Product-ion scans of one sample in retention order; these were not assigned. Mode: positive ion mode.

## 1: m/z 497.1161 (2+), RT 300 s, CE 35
136.0623 = 999, 428.0389 = 416, 437.1538 = 287, 566.1979 = 267, 348.0714 = 219, 173.5352 = 157, 149.9941 = 95, 150.0033 = 83,
594.0883 = 79, 104.8503 = 78, 561.1777 = 77, 667.2595 = 75, 74.8838 = 74, 801.5123 = 74

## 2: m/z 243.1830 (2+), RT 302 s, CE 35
102.0918 = 999, 243.1839 = 314, 302.1974 = 312, 123.1173 = 278, 81.0703 = 190, 62.0604 = 125, 84.0812 = 75, 424.3082 = 63,
95.0858 = 54, 303.2005 = 45, 128.1071 = 45, 103.0950 = 40, 86.0968 = 38, 84.0446 = 31

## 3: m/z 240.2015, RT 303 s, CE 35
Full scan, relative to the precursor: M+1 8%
173.5481 = 999, 240.2021 = 894, 94.6285 = 428, 91.6495 = 405, 197.1725 = 383, 52.3115 = 381, 54.5327 = 353, 113.8153 = 349,
136.8651 = 344, 98.1757 = 339

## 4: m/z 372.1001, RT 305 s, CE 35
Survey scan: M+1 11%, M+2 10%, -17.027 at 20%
73.0472 = 999, 91.0578 = 886, 286.0108 = 594, 356.0718 = 520, 285.0107 = 402, 269.9785 = 200, 74.0468 = 149, 268.9792 = 139,
74.0504 = 121, 92.0572 = 111, 355.0709 = 83, 92.0607 = 69, 300.0645 = 52, 75.0263 = 50

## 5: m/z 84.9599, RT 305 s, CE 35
78.7695 = 999, 62.9179 = 885, 64.3279 = 845

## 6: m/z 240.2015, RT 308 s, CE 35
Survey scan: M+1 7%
240.2029 = 999, 222.0854 = 909, 70.9258 = 851, 91.0568 = 721, 113.0121 = 720, 52.9922 = 695

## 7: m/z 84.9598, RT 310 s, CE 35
69.4344 = 999, 52.3403 = 976, 56.2563 = 966, 67.5564 = 940, 62.3396 = 901

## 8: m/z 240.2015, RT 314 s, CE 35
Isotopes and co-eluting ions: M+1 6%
240.2027 = 999, 82.0295 = 427, 63.9131 = 401, 58.0897 = 393, 103.9245 = 388, 182.1874 = 377, 185.1577 = 373, 109.9486 = 347

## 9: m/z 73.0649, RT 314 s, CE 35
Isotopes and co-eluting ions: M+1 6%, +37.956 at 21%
55.0545 = 999

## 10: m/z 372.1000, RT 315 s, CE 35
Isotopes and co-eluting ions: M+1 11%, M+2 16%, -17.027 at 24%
73.0472 = 999, 91.0578 = 933, 286.0108 = 639, 356.0716 = 638, 285.0109 = 420, 269.9791 = 217, 74.0467 = 167, 268.9796 = 138,
92.0572 = 120, 355.0711 = 115, 92.0610 = 112, 74.0504 = 112, 267.9995 = 86, 300.0630 = 75

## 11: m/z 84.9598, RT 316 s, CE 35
61.3753 = 999, 52.0607 = 982, 75.5692 = 959, 51.9317 = 928

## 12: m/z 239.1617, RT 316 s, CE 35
239.1624 = 999, 122.0956 = 361, 183.8834 = 322, 54.0310 = 300

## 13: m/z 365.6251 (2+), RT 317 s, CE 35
178.0730 = 999, 84.0449 = 474, 130.0505 = 291, 102.0555 = 241, 148.0609 = 146, 120.0449 = 143, 168.0662 = 112, 297.1109 = 90,
214.0719 = 78, 454.1499 = 71, 179.0764 = 60, 343.1166 = 57, 163.0562 = 46, 148.0400 = 42

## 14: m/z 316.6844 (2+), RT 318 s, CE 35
129.1028 = 999, 145.0353 = 520, 72.0811 = 440, 176.9849 = 356, 159.0770 = 330, 84.0811 = 257, 285.1931 = 192, 228.1709 = 174,
88.0396 = 165, 187.0722 = 165, 284.9287 = 146, 163.0457 = 142, 132.9952 = 140, 303.2023 = 140

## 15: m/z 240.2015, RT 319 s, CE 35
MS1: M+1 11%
240.2023 = 999, 184.8675 = 940, 59.0820 = 875, 78.9581 = 747, 76.0297 = 741, 150.8322 = 726

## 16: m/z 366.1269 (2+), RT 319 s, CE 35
178.0730 = 999, 84.0449 = 420, 130.0505 = 317, 102.0555 = 236, 148.0610 = 139, 120.0449 = 122, 297.1112 = 103, 168.0661 = 101,
214.0718 = 81, 179.0764 = 72, 454.1494 = 69, 163.0564 = 62, 150.0555 = 39, 148.0399 = 37

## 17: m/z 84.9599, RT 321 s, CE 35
70.1375 = 999, 71.0826 = 965, 54.5248 = 850

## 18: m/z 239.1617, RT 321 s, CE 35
239.1624 = 999, 73.0471 = 439, 149.9984 = 349, 150.0071 = 308, 149.9802 = 305, 149.9720 = 299, 165.1538 = 273, 59.0706 = 267,
214.1183 = 250, 210.0900 = 247, 150.0481 = 244

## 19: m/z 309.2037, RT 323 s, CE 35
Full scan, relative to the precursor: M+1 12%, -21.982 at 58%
309.2051 = 999, 269.2538 = 137, 114.9273 = 125, 61.0622 = 125, 87.0353 = 110, 250.3165 = 99

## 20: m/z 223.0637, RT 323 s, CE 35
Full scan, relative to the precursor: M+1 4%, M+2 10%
209.0126 = 999, 149.0236 = 370, 223.0645 = 281, 175.1934 = 161, 54.9657 = 152, 53.9541 = 129

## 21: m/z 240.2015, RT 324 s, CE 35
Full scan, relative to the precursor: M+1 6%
240.2025 = 999, 101.9225 = 431, 151.1090 = 386, 155.1462 = 376, 77.9604 = 369

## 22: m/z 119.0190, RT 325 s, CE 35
91.0545 = 999, 72.0811 = 537, 63.0079 = 487, 86.9931 = 480

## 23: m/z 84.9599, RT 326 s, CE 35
56.5854 = 999, 66.3164 = 899, 63.7474 = 846

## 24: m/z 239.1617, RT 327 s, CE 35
239.1624 = 999, 94.9208 = 254

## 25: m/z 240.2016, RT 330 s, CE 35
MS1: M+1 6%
240.2023 = 999, 223.2285 = 743, 152.8085 = 730, 193.9335 = 699

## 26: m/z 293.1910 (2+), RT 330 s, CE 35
102.0918 = 999, 193.1391 = 860, 202.1082 = 752, 149.0240 = 492, 123.1173 = 450, 81.0704 = 320, 293.1928 = 289, 145.0500 = 250,
193.6408 = 235, 302.1975 = 154, 84.0810 = 135, 402.2129 = 131, 173.5473 = 113, 59.0494 = 108

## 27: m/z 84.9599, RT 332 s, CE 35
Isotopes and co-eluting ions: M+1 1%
56.9651 = 999, 59.0571 = 933, 52.0042 = 875, 59.9873 = 818

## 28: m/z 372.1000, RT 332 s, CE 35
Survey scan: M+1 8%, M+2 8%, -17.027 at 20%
73.0472 = 999, 91.0578 = 884, 356.0716 = 795, 286.0107 = 628, 285.0107 = 354, 269.9790 = 164, 268.9791 = 154, 74.0466 = 140,
92.0572 = 111, 74.0504 = 106, 355.0718 = 105, 300.0634 = 69, 129.0546 = 67, 101.0601 = 61

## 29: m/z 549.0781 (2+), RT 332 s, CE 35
136.0623 = 999, 549.0803 = 425, 590.1545 = 314, 428.0378 = 300, 330.0602 = 185, 159.0592 = 153, 410.0267 = 142, 670.1198 = 140,
312.0504 = 124, 572.1454 = 106, 317.0580 = 94, 177.0331 = 88, 451.9978 = 83, 500.0909 = 79

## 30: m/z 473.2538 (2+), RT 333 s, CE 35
86.0969 = 999, 185.1655 = 553, 213.1605 = 301, 733.3496 = 287, 72.0812 = 223, 517.2753 = 123, 618.3251 = 121, 734.3532 = 84,
254.1255 = 71, 70.0654 = 69, 328.1876 = 68, 464.2506 = 64, 473.2549 = 62, 186.1687 = 50

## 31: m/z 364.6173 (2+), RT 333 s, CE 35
295.0947 = 999, 84.0448 = 751, 130.0506 = 457, 102.0555 = 454, 341.1007 = 358, 168.0660 = 256, 176.0573 = 254, 187.1083 = 238,
148.0609 = 226, 120.0447 = 213, 296.0986 = 165, 214.0719 = 139, 173.5358 = 133, 215.1036 = 122

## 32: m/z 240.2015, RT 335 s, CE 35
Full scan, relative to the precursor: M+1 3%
54.4340 = 999, 190.8965 = 988, 104.6583 = 985, 68.7204 = 960, 62.3346 = 958, 63.5497 = 848

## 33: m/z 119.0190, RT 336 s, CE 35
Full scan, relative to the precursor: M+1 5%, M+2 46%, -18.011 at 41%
91.0546 = 999, 86.9932 = 661, 62.0187 = 653, 80.9653 = 639, 76.9656 = 552

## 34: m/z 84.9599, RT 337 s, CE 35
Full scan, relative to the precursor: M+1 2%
50.6241 = 999, 53.0033 = 856, 77.0751 = 837

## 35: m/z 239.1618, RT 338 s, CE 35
239.1626 = 999, 89.0600 = 495, 149.9965 = 405, 149.9881 = 332, 209.9394 = 288, 161.8801 = 249, 57.9371 = 242, 158.1779 = 236

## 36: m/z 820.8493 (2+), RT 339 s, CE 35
173.0928 = 999, 302.1363 = 566, 719.3143 = 454, 262.1402 = 453, 534.2427 = 348, 391.1833 = 252, 128.0714 = 210, 239.1031 = 207,
138.0556 = 192, 173.5474 = 186, 199.1088 = 139, 284.1253 = 135, 920.2942 = 113, 301.1392 = 110

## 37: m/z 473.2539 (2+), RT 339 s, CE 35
86.0968 = 999, 185.1655 = 850, 213.1605 = 474, 617.2090 = 413, 618.3203 = 369, 340.2222 = 357, 602.4476 = 348, 100.3475 = 345,
733.3531 = 331, 298.5554 = 331, 693.9788 = 320, 113.6195 = 318, 107.0241 = 301, 219.0930 = 301

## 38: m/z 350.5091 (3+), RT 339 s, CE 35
246.1570 = 999, 120.0811 = 493, 187.1086 = 483, 72.0811 = 432, 70.0655 = 388, 149.9930 = 336, 150.0017 = 332, 149.9664 = 319,
896.0037 = 303, 285.9212 = 298, 67.2062 = 282, 207.0094 = 266, 259.1551 = 265, 84.0444 = 262

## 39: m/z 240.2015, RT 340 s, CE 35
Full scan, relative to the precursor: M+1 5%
173.5363 = 999, 82.3859 = 530, 183.7563 = 506, 52.3256 = 504, 140.3578 = 504, 78.1625 = 501, 112.4942 = 500, 59.6488 = 492,
116.1086 = 482, 55.0158 = 470, 153.6743 = 465, 77.1117 = 458, 59.2601 = 439

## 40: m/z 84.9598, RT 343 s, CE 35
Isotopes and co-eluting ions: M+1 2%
70.8172 = 999, 58.7698 = 891, 73.3484 = 812, 59.0890 = 803, 71.7121 = 768, 59.0592 = 751

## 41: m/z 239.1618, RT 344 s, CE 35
239.1624 = 999, 73.0469 = 479, 81.0700 = 304, 57.0701 = 288, 76.0674 = 253

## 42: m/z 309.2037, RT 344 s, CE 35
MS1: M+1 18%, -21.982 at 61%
309.2047 = 999, 201.0888 = 117, 106.1124 = 113, 141.9573 = 104, 112.9076 = 98

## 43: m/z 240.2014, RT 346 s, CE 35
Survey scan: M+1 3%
88.1032 = 999, 116.9558 = 968, 88.8752 = 864, 117.9192 = 863

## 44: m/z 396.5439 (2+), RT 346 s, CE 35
136.0623 = 999, 114.0374 = 159, 531.9627 = 132, 75.8384 = 117, 285.7360 = 114, 171.5000 = 112, 112.6622 = 106, 77.1385 = 102,
93.0510 = 100, 109.5920 = 97, 56.1709 = 95, 126.9671 = 94, 57.2785 = 93, 230.3530 = 92

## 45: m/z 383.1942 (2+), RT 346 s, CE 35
187.1447 = 999, 184.9699 = 577, 129.1025 = 564, 84.0811 = 559, 551.2531 = 539, 86.0967 = 478, 74.0603 = 366, 171.4503 = 286,
62.6779 = 267, 51.6187 = 267, 53.5363 = 267, 428.4552 = 265, 130.4383 = 250, 150.7141 = 248

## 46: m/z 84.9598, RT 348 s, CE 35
74.0930 = 999, 55.3375 = 829, 73.9687 = 747, 73.7082 = 743

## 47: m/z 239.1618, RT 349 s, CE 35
239.1627 = 999, 73.0472 = 283, 173.0072 = 199, 193.8930 = 184, 233.8509 = 163, 68.8955 = 157, 122.9296 = 153

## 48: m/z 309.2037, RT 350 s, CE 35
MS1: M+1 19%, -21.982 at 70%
309.2047 = 999, 129.9453 = 191, 149.9712 = 181, 67.0544 = 179, 101.0990 = 174, 149.9790 = 164, 156.1908 = 158, 149.9968 = 157,
150.0155 = 155, 50.0307 = 146, 241.1012 = 138

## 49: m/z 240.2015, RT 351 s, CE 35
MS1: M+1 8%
240.2016 = 999, 87.9720 = 808, 237.2420 = 771, 70.0948 = 667, 122.9112 = 605, 73.9800 = 591

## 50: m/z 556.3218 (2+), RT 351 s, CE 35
556.3234 = 999, 86.0969 = 304, 116.0712 = 208, 70.0654 = 85, 197.1290 = 71, 540.3144 = 66, 326.1729 = 61, 655.3803 = 59,
449.2564 = 57, 226.1559 = 53, 142.1232 = 52, 84.0814 = 51, 215.1395 = 49, 129.1025 = 47

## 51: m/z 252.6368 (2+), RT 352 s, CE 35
86.0969 = 999, 128.0713 = 477, 84.0446 = 299, 82.0654 = 237, 132.1022 = 226, 173.0931 = 181, 173.5482 = 170, 130.0501 = 155,
59.0494 = 153, 244.1303 = 138, 57.0703 = 137, 73.0471 = 130, 149.9715 = 128, 248.7922 = 128

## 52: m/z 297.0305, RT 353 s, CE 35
297.0315 = 999, 281.0523 = 70, 283.0312 = 69, 266.9994 = 46, 73.0471 = 41, 91.0578 = 25, 147.8748 = 22, 238.0299 = 20,
125.8425 = 20, 143.0869 = 20, 85.9260 = 19, 58.9030 = 19

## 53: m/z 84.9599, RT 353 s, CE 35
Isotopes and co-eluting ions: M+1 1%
64.3523 = 999, 61.5921 = 914, 73.2563 = 909, 56.8601 = 882, 58.3218 = 853, 63.2737 = 844, 65.3206 = 825, 55.7360 = 746

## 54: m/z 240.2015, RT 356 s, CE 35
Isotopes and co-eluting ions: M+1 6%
240.2022 = 999, 169.9496 = 484, 143.8937 = 464, 183.8578 = 436, 196.1344 = 434, 191.8527 = 411

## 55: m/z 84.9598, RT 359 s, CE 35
64.3469 = 999, 73.6086 = 989, 73.3167 = 986, 67.1527 = 928, 62.1516 = 839

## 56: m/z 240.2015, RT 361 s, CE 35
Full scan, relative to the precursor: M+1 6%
240.2019 = 999, 108.2589 = 845, 84.6459 = 796, 52.5700 = 771, 124.3814 = 702, 67.8349 = 688, 112.4378 = 684, 53.7450 = 681,
154.6072 = 670, 62.8184 = 642, 65.3517 = 642, 53.7396 = 641, 188.3016 = 633, 58.2672 = 628

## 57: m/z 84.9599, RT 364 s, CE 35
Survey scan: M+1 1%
61.6319 = 999, 78.2985 = 947, 63.7839 = 909, 59.1367 = 859, 74.1075 = 809, 54.4351 = 780, 56.9650 = 720

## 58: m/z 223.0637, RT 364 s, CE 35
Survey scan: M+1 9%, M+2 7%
209.0126 = 999, 149.0235 = 550, 73.0471 = 299, 149.9859 = 281, 223.0644 = 265, 149.9950 = 252, 149.9684 = 208, 121.0288 = 200,
150.0213 = 191, 87.1185 = 180

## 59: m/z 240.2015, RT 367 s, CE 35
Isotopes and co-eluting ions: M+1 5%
173.5350 = 999, 240.2020 = 571, 111.4862 = 499, 139.9678 = 475, 52.2998 = 422, 84.7850 = 416, 86.4482 = 412, 154.5837 = 411,
88.2649 = 410, 63.4521 = 407, 188.6792 = 398

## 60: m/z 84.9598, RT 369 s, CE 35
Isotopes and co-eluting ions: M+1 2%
77.1213 = 999, 76.8736 = 937, 52.9546 = 920, 72.6759 = 909, 83.1767 = 826, 53.1586 = 825, 52.7335 = 783

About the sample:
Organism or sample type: Vibrio cholerae
Instrument: Thermo Fusion Orbitrap
Method: rp pos
Material: bacterial cells
Strain: N16961 background
Sample: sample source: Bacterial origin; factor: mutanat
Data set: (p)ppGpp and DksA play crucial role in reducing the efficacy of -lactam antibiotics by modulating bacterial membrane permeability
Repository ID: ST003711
